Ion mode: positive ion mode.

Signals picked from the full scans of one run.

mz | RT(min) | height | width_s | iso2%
496.472 | 15.91 | 1.7e2 | 13 | -
534.487 | 15.92 | 1.8e2 | 25 | -
580.562 | 15.92 | 1.7e2 | 17 | -
546.485 | 15.94 | 1.4e2 | 45 | -
570.454 | 15.96 | 1.9e2 | 6 | -
592.564 | 15.96 | 1.9e2 | 41 | -
284.294 | 15.96 | 1.6e2 | 9 | -
618.578 | 15.97 | 1.3e2 | 40 | -
616.559 | 15.97 | 1.3e2 | 9 | -
562.515 | 16.00 | 2.1e2 | 10 | -
524.503 | 16.01 | 1.9e2 | 9 | -
560.501 | 16.01 | 1.4e2 | 27 | -
564.535 | 16.02 | 2.4e2 | 44 | -
551.515 | 16.02 | 1.4e2 | 17 | -
310.306 | 16.03 | 7.0e2 | 8 | -
604.564 | 16.03 | 1.7e2 | 27 | -
546.491 | 16.03 | 1.3e2 | 10 | -
578.550 | 16.04 | 2.1e2 | 64 | -
510.485 | 16.04 | 1.6e2 | 20 | -
496.466 | 16.04 | 1.4e2 | 6 | -
566.551 | 16.05 | 2.0e2 | 37 | -
590.548 | 16.05 | 1.8e2 | 71 | -
554.550 | 16.06 | 1.5e2 | 61 | -
600.500 | 16.07 | 1.4e2 | 3 | -
482.421 | 16.07 | 2.0e2 | 15 | -
572.454 | 16.07 | 1.8e2 | 8 | -
576.534 | 16.08 | 2.0e2 | 37 | -
570.464 | 16.08 | 1.8e2 | 4 | -
658.502 | 16.08 | 1.5e2 | 35 | -
549.498 | 16.08 | 1.4e2 | 18 | -
440.357 | 16.09 | 2.1e2 | 37 | -
454.374 | 16.09 | 1.5e2 | 15 | -
606.579 | 16.10 | 1.5e2 | 11 | -
574.514 | 16.11 | 1.4e2 | 11 | -
526.423 | 16.13 | 1.6e2 | 81 | -
410.344 | 16.13 | 1.4e2 | 37 | -
524.498 | 16.14 | 1.7e2 | 5 | -
604.566 | 16.16 | 1.5e2 | 7 | -
573.446 | 16.16 | 1.4e2 | 4 | -
614.497 | 16.17 | 2.1e2 | 5 | -
336.320 | 16.17 | 2.1e2 | 6 | -
586.488 | 16.17 | 1.4e2 | 6 | -
608.590 | 16.17 | 1.3e2 | 13 | -
520.472 | 16.18 | 1.4e2 | 14 | -
606.578 | 16.18 | 1.6e2 | 16 | -
618.581 | 16.18 | 1.4e2 | 9 | -
716.549 | 16.19 | 2.0e2 | 12 | -
620.590 | 16.19 | 1.5e2 | 10 | -
538.515 | 16.20 | 1.7e2 | 25 | -
531.422 | 16.20 | 1.4e2 | 8 | -
568.561 | 16.20 | 1.3e2 | 19 | -
566.553 | 16.21 | 1.9e2 | 14 | -
524.499 | 16.21 | 1.8e2 | 21 | -
522.490 | 16.21 | 1.4e2 | 19 | -
562.516 | 16.22 | 1.6e2 | 32 | -
602.550 | 16.22 | 1.3e2 | 15 | -
600.498 | 16.23 | 1.4e2 | 11 | -
401.283 | 16.24 | 1.7e2 | 42 | -
522.486 | 16.24 | 1.6e2 | 9 | -
614.488 | 16.26 | 2.1e2 | 7 | -
554.541 | 16.26 | 1.5e2 | 5 | -
602.544 | 16.28 | 1.4e2 | 20 | -
697.423 | 16.29 | 1.6e2 | 5 | -
454.379 | 16.29 | 1.5e2 | 3 | -
658.496 | 16.29 | 1.3e2 | 4 | -
573.458 | 16.29 | 1.3e2 | 5 | -
556.444 | 16.31 | 1.4e2 | 16 | -
608.599 | 16.31 | 1.3e2 | 5 | -
582.579 | 16.31 | 1.3e2 | 46 | -
607.278 | 16.32 | 3.8e3 | 5 | 11
606.271 | 16.32 | 1.5e3 | 5 | -
576.533 | 16.32 | 1.5e2 | 10 | -
357.260 | 16.32 | 1.3e2 | 19 | -
454.369 | 16.35 | 1.5e2 | 7 | -
441.355 | 16.35 | 1.3e2 | 16 | -
410.345 | 16.38 | 1.4e2 | 14 | -
526.426 | 16.39 | 1.8e2 | 9 | -
876.641 | 16.39 | 1.7e2 | 9 | -
881.596 | 16.40 | 1.3e2 | 8 | -
445.319 | 16.40 | 1.4e2 | 38 | -
618.574 | 16.41 | 1.4e2 | 12 | -
832.618 | 16.43 | 2.3e2 | 8 | -
594.578 | 16.43 | 1.7e2 | 29 | -
658.506 | 16.43 | 1.7e2 | 9 | -
572.445 | 16.44 | 1.8e2 | 6 | -
837.572 | 16.44 | 1.6e2 | 8 | -
788.590 | 16.45 | 3.0e2 | 9 | 31
793.550 | 16.45 | 1.6e2 | 9 | -
526.421 | 16.45 | 1.6e2 | 12 | -
556.439 | 16.45 | 1.4e2 | 22 | -
101.071 | 16.46 | 4.4e2 | 124 | -
522.482 | 16.46 | 1.4e2 | 10 | -
498.391 | 16.46 | 1.4e2 | 15 | -
634.604 | 16.46 | 1.3e2 | 24 | -
744.566 | 16.46 | 3.6e2 | 8 | 36
454.375 | 16.46 | 1.4e2 | 5 | -
549.480 | 16.46 | 1.3e2 | 3 | -
658.497 | 16.47 | 1.4e2 | 4 | -
568.557 | 16.47 | 1.3e2 | 4 | -
606.570 | 16.48 | 1.5e2 | 6 | -
749.521 | 16.48 | 1.3e2 | 7 | -
700.543 | 16.51 | 4.2e2 | 7 | -
447.316 | 16.51 | 2.5e2 | 4 | -
670.553 | 16.52 | 1.3e2 | 5 | -
702.537 | 16.53 | 1.5e2 | 11 | -
396.326 | 16.53 | 1.3e2 | 5 | -
701.549 | 16.54 | 2.0e2 | 7 | -
658.505 | 16.54 | 1.8e2 | 11 | -
620.590 | 16.54 | 1.4e2 | 14 | -
618.576 | 16.54 | 1.3e2 | 6 | -
656.521 | 16.55 | 4.0e2 | 9 | -
872.553 | 16.55 | 1.6e2 | 14 | -
614.488 | 16.56 | 2.2e2 | 16 | -
454.368 | 16.56 | 1.7e2 | 8 | -
576.528 | 16.57 | 1.5e2 | 29 | -
496.446 | 16.57 | 1.4e2 | 5 | -
612.496 | 16.58 | 3.9e2 | 8 | -
700.553 | 16.58 | 2.2e2 | 7 | -
568.470 | 16.59 | 3.5e2 | 8 | -
578.551 | 16.59 | 1.6e2 | 10 | -
625.185 | 16.59 | 1.5e2 | 6 | -
604.553 | 16.59 | 1.5e2 | 7 | -
617.462 | 16.59 | 1.4e2 | 13 | -
614.166 | 16.60 | 1.3e2 | 9 | -
610.171 | 16.61 | 1.5e3 | 9 | 45
529.414 | 16.61 | 1.9e2 | 68 | -
592.558 | 16.61 | 1.7e2 | 7 | -
468.394 | 16.61 | 1.4e2 | 13 | -
624.188 | 16.62 | 2.4e2 | 8 | -
482.401 | 16.62 | 1.5e2 | 4 | -
573.429 | 16.62 | 1.4e2 | 6 | -
871.550 | 16.62 | 2.9e2 | 26 | -
485.377 | 16.62 | 2.1e2 | 15 | -
586.472 | 16.62 | 1.4e2 | 5 | -
618.573 | 16.62 | 1.3e2 | 7 | -
525.458 | 16.63 | 1.7e2 | 6 | -
536.499 | 16.63 | 1.5e2 | 13 | -
480.421 | 16.64 | 2.0e2 | 11 | -
494.444 | 16.64 | 1.4e2 | 10 | -
441.353 | 16.65 | 1.5e2 | 9 | -
436.374 | 16.65 | 1.3e2 | 6 | -
482.413 | 16.66 | 1.6e2 | 3 | -
454.375 | 16.66 | 1.4e2 | 10 | -
391.274 | 16.67 | 1.8e3 | 4 | -
392.283 | 16.67 | 5.9e2 | 4 | -
413.261 | 16.67 | 5.0e2 | 5 | -
149.024 | 16.67 | 4.5e2 | 5 | -
279.159 | 16.67 | 2.8e2 | 5 | -
803.526 | 16.67 | 2.7e2 | 4 | 23
167.035 | 16.67 | 1.5e2 | 5 | -
445.317 | 16.68 | 1.5e2 | 10 | -
620.594 | 16.68 | 1.3e2 | 9 | -
371.309 | 16.69 | 2.5e2 | 4 | -
393.297 | 16.69 | 2.5e2 | 7 | -
578.543 | 16.70 | 1.5e2 | 4 | -
608.585 | 16.73 | 1.5e2 | 6 | -
618.568 | 16.73 | 1.4e2 | 9 | -
572.433 | 16.74 | 1.6e2 | 7 | -
393.305 | 16.76 | 1.4e2 | 7 | -
357.258 | 16.77 | 1.4e2 | 16 | -
615.501 | 16.79 | 1.3e2 | 3 | -
482.412 | 16.81 | 1.6e2 | 6 | -
568.464 | 16.81 | 1.3e2 | 6 | -
522.488 | 16.81 | 1.3e2 | 21 | -
592.564 | 16.82 | 1.7e2 | 9 | -
570.450 | 16.84 | 1.8e2 | 5 | -
526.420 | 16.84 | 1.6e2 | 13 | -
648.613 | 16.84 | 1.4e2 | 10 | -
562.509 | 16.85 | 1.5e2 | 12 | -
601.491 | 16.85 | 1.3e2 | 6 | -
538.508 | 16.86 | 1.7e2 | 10 | -
536.154 | 16.87 | 1.1e3 | 6 | 38
468.392 | 16.87 | 1.5e2 | 9 | -
615.501 | 16.87 | 1.4e2 | 9 | -
614.486 | 16.88 | 2.0e2 | 17 | -
357.256 | 16.88 | 1.3e2 | 6 | -
482.404 | 16.89 | 1.8e2 | 9 | -
658.499 | 16.89 | 1.7e2 | 10 | -
401.283 | 16.89 | 1.7e2 | 27 | -
536.501 | 16.90 | 1.5e2 | 6 | -
524.498 | 16.90 | 1.4e2 | 4 | -
548.503 | 16.90 | 1.4e2 | 5 | -
592.556 | 16.92 | 1.8e2 | 6 | -
590.540 | 16.92 | 1.5e2 | 4 | -
410.343 | 16.93 | 1.3e2 | 17 | -
594.568 | 16.95 | 1.6e2 | 3 | -
764.512 | 16.95 | 3.8e2 | 4 | -
769.463 | 16.95 | 2.6e2 | 3 | -
770.477 | 16.95 | 1.3e2 | 3 | -
656.541 | 16.96 | 1.5e2 | 8 | -
585.462 | 16.96 | 1.5e2 | 5 | -
582.578 | 16.98 | 1.3e2 | 8 | -
702.199 | 17.00 | 1.9e2 | 3 | -
703.198 | 17.00 | 1.6e2 | 4 | -
338.319 | 17.01 | 2.4e3 | 3 | -
321.312 | 17.01 | 1.6e2 | 4 | -
339.338 | 17.01 | 1.3e3 | 4 | -
675.659 | 17.01 | 6.7e2 | 4 | 20
228.196 | 17.01 | 3.1e2 | 5 | -
338.785 | 17.01 | 2.4e2 | 3 | -
